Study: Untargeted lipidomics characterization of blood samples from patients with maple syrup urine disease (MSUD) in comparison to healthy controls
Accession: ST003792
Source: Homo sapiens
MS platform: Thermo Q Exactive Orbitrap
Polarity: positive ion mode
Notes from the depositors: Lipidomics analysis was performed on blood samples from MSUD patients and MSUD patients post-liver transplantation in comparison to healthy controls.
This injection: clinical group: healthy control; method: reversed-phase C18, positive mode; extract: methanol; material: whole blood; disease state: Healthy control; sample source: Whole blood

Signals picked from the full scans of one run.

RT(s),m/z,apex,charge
32,235.1695,2.2e4,-
32,301.1412,2.1e4,-
32,299.2006,2.0e4,-
32,269.0785,2.0e4,-
33,449.2301,3.5e5,1
33,428.3005,1.4e5,-
33,381.2510,1.1e5,-
33,343.2953,6.8e4,-
33,307.0833,6.4e4,-
33,560.3338,5.9e4,-
33,231.0994,5.8e4,-
33,325.2372,5.2e4,-
33,353.0786,4.2e4,-
33,195.1016,3.8e4,-
33,271.2266,3.4e4,-
33,261.1099,2.5e4,-
33,358.2593,2.3e4,-
33,143.0554,2.1e4,-
33,323.2215,2.0e4,-
35,312.1591,5.6e4,-
35,307.2267,4.4e4,-
35,431.3157,3.8e4,-
35,819.4064,2.4e4,-
36,538.3506,2.5e5,1
36,277.2162,2.3e5,1
36,367.2379,1.9e5,1
36,333.1824,1.4e5,1
36,434.2077,9.3e4,-
36,404.2194,9.2e4,-
36,460.2824,6.0e4,-
36,357.1812,5.9e4,-
36,576.3063,5.5e4,-
36,363.1932,4.7e4,-
36,526.2932,4.6e4,-
36,839.3524,3.7e4,-
36,371.1380,3.3e4,-
36,358.2950,3.2e4,-
36,190.0032,3.1e4,-
36,283.0942,3.0e4,-
36,355.1646,2.9e4,-
